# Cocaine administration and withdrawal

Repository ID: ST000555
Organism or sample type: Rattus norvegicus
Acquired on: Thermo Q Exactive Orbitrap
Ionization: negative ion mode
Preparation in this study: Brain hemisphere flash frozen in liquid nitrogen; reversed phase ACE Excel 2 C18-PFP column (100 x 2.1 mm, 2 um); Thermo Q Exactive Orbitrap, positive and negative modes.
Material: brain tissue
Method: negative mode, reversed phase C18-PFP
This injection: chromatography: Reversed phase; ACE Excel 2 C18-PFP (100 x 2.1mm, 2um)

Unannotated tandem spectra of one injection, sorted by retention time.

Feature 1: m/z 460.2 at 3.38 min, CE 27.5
281.1 100
282.1 11

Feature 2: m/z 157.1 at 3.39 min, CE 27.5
111.0 2
112.1 1
113.0 10
114.0 1
124.9 1
127.1 1
129.0 1
139.0 6
157.0 100

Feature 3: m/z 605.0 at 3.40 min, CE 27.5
412.1 14
414.2 100
588.1 5

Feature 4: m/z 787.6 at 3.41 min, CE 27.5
728.4 8
769.3 9
770.0 9
778.7 100
779.5 15

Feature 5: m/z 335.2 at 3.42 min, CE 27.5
96.9 100
205.0 17
206.0 6
255.0 5
274.0 5
290.3 7
291.1 12
293.1 6
294.9 5
303.2 7
316.5 5

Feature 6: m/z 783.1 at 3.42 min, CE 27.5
719.4 6
765.3 17
774.2 100
775.1 11

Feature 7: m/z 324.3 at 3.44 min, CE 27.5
166.8 4
205.1 100
206.2 13
249.1 26
250.2 5
262.2 41
263.3 13
280.2 24
281.0 7
283.3 8
306.1 96
307.2 16

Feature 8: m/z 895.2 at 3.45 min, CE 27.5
841.0 7
849.8 14
850.6 19
856.2 23
857.0 5
862.2 7
865.1 100
866.0 14
871.1 91
872.0 18
877.2 9
879.8 63
880.6 62

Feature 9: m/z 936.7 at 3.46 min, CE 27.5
904.0 4
905.8 100
912.7 8
913.5 10
914.5 5
918.5 4
919.3 5
926.0 9

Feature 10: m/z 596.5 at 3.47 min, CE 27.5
566.5 12
570.6 8
576.6 100
580.3 16
581.0 16
586.3 38

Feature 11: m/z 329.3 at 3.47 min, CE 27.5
271.2 100
272.2 14
285.3 4
311.2 29
312.2 10

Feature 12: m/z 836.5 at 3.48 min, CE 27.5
398.3 5
428.3 4
521.4 39
522.4 9
806.5 100
807.6 35
818.5 24
819.5 12

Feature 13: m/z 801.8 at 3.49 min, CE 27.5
756.5 5
783.6 12
784.5 4
792.7 100
793.5 10

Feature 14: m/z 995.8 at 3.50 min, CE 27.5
732.4 8
942.0 5
942.7 11
951.5 6
964.7 15
965.5 7
969.1 14
970.0 5
973.8 17
976.3 5
977.8 100
978.6 40

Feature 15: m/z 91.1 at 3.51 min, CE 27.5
59.0 6
71.0 7
88.9 3
90.9 100

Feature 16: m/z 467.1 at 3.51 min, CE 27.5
406.0 7
423.1 100
449.5 6
450.2 16

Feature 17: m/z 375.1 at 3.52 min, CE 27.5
243.1 100
331.1 7

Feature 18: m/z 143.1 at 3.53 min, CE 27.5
81.1 1
99.0 3
101.9 1
125.0 3
143.0 100

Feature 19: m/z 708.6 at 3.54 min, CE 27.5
487.3 6
663.4 9
669.7 18
678.3 36
679.0 46
684.7 73
690.2 8
691.1 7
692.5 9
693.4 100
694.1 81

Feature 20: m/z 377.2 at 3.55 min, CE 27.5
297.1 100
298.2 18
332.1 12

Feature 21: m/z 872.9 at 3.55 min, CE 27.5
447.1 6
780.5 15
781.2 4
786.0 12
823.9 14
828.4 100
829.4 11
841.7 11
845.4 10
849.6 7
852.3 9
854.9 69
855.8 31
856.7 21
858.2 11
860.5 99
861.4 71
863.3 7

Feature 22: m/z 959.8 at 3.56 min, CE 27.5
889.8 7
904.8 18
905.7 9
911.1 6
913.9 15
919.8 31
920.6 25
927.0 17
928.3 52
929.3 58
933.4 4
935.5 17
936.1 21
936.7 6
937.7 8
941.7 77
942.6 100

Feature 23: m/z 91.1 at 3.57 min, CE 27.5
59.0 5
71.0 5
88.9 3
90.9 100

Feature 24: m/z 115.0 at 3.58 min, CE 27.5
71.0 2
97.0 1
115.0 100

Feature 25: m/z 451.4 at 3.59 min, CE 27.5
225.1 100
226.1 11
367.3 14
433.3 50
434.4 16

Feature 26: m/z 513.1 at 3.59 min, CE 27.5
451.4 100
468.3 5
469.3 5
494.2 8
495.4 6

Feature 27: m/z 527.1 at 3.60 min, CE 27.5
258.2 4
334.1 8
357.2 4
368.4 5
395.4 4
420.2 5
429.1 4
436.3 9
441.2 4
450.0 5
451.5 100
461.1 4
465.4 5
482.1 14
483.2 11
484.1 8
495.4 11
496.5 4
497.2 4
508.4 19
509.4 18
510.2 4
517.3 9

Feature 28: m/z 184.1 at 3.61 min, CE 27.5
68.9 8
72.9 6
89.0 30
93.0 7
97.1 5
100.9 16
109.0 17
111.3 8
121.2 5
125.2 5
127.9 4
134.9 11
138.1 8
139.1 100
140.0 11
141.0 18
142.0 77
143.1 4
151.2 13
153.2 16
165.0 82
166.0 17
167.1 12
168.4 6

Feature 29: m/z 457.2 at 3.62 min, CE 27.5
313.2 13
343.2 15
345.1 84
346.2 16
375.2 37
377.1 100
378.2 17

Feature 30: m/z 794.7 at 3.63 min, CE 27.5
742.3 7
776.7 14
785.7 100
786.6 12

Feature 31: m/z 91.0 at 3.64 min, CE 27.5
59.0 4
71.0 7
89.0 4
90.9 100

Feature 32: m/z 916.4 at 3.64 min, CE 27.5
897.4 5
898.1 8
906.5 64
907.2 100

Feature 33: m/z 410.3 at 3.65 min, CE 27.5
128.0 34
219.1 9
263.0 56
264.0 9
281.1 47
282.3 10
329.2 7
331.3 39
366.2 7
367.1 7
392.2 100
393.3 21

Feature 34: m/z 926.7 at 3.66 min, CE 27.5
569.3 7
785.1 4
799.7 10
814.0 6
834.2 9
846.9 5
853.9 6
854.6 7
863.9 6
877.6 4
881.6 5
894.6 16
900.1 9
901.0 9
904.1 9
905.8 6
907.5 18
908.5 28
909.5 17
917.4 84
918.1 100
919.2 4

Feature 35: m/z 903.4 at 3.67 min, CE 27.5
340.2 11
396.5 8
397.3 15
448.3 10
454.2 16
470.3 14
471.3 8
505.3 29
510.5 10
562.3 38
563.4 11
567.4 17
568.4 9
584.5 10
585.3 12
619.5 34
620.2 12
624.3 10
641.3 11
642.5 8
732.4 28
733.6 17
738.3 10
754.5 44
755.5 11
789.5 20
885.5 100
886.5 30

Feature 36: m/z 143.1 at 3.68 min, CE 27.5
99.0 1
125.1 2
143.0 100

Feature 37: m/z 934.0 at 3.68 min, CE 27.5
591.4 6
645.8 9
681.7 31
682.7 8
701.1 16
709.3 21
710.2 100
711.2 5
758.4 6
759.9 5
767.7 11
833.6 5
862.8 4
871.8 5
902.5 7
924.6 16

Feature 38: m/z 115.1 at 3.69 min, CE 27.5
71.0 3
96.9 1
114.9 100

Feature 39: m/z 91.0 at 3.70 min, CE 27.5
59.0 4
70.9 5
89.0 3
90.9 100

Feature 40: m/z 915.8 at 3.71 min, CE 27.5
375.3 4
692.7 5
871.4 4
883.5 4
884.3 6
893.1 30
894.0 16
897.3 26
898.4 9
906.6 100
907.2 93

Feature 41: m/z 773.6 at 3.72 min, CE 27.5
321.4 20
337.2 21
397.1 29
424.5 24
468.1 53
552.0 27
580.2 29
585.4 22
614.1 18
641.1 45
648.8 27
676.7 63
688.0 39
698.6 22
711.2 56
715.6 22
719.4 23
724.7 26
726.4 29
729.2 44
730.7 29
731.3 17
738.9 29
746.2 32
754.6 71
755.6 100
756.3 32
762.6 36

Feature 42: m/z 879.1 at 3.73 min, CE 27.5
482.3 9
620.2 5
626.8 8
627.5 9
646.7 9
655.6 100
656.5 9
704.0 4
713.1 11
842.0 5
861.6 4
870.0 20

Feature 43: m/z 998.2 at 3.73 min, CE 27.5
648.4 7
709.8 12
719.4 16
720.5 8
738.7 9
739.3 5
745.6 61
746.7 16
764.3 5
765.3 22
773.9 100
774.6 84
775.5 9
822.7 22
823.5 6
831.4 7
832.1 10
865.0 4
897.7 17
960.2 4
974.0 5
979.8 11
980.5 14
988.3 14
989.0 12
990.0 5

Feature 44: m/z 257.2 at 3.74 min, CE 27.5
195.1 50
196.1 6
239.1 100
240.2 16

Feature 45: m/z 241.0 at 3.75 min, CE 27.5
198.0 100
199.1 9

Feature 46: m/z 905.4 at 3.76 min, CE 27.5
591.3 16
646.1 25
672.4 5
674.7 16
675.5 4
681.6 65
682.5 13
700.9 5
701.6 4
709.1 17
710.1 100
711.1 18
759.3 7
767.7 16
794.5 18
795.1 6
805.4 12
829.9 5
875.2 6
881.8 10
882.5 4
886.9 4
888.3 11
896.1 10
896.8 5

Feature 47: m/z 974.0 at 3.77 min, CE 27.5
714.6 28
715.5 6
728.3 13
729.5 5
740.9 8
741.6 11
742.9 11
743.6 9
750.2 77
751.1 12
769.6 12
777.5 11
778.7 100
779.6 23
827.3 18
836.1 16
837.1 6
873.7 22
880.8 7
896.3 5
909.0 7
943.5 4
955.8 12
956.7 4
964.7 17

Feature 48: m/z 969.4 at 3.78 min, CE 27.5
648.4 4
710.0 26
719.3 16
720.4 6
736.5 11
738.7 17
745.7 100
746.7 17
764.7 12
765.6 10
772.9 9
773.9 68
774.7 68
775.6 4
822.7 17
831.7 12
869.1 21
904.7 5
931.4 4
938.4 5
951.4 17
960.2 13

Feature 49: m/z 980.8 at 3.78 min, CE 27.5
670.3 10
719.3 9
721.1 21
741.5 8
742.6 7
749.7 18
756.7 66
757.7 14
783.9 13
785.1 100
786.1 29
787.3 6
842.7 22
843.8 10
880.3 8
914.6 5
958.5 5

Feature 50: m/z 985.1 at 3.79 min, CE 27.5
679.4 7
682.9 4
725.6 19
728.4 10
729.7 4
747.1 7
748.0 5
749.0 5
750.4 17
751.3 6
754.1 9
755.1 9
761.2 100
762.0 25
788.6 21
789.5 76
790.1 76
791.1 9
838.4 10
847.3 23
848.3 9
884.6 15
885.5 4
966.7 4
967.6 4
975.7 5

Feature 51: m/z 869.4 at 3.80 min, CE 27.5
659.6 5
694.5 5
738.4 100
739.5 38
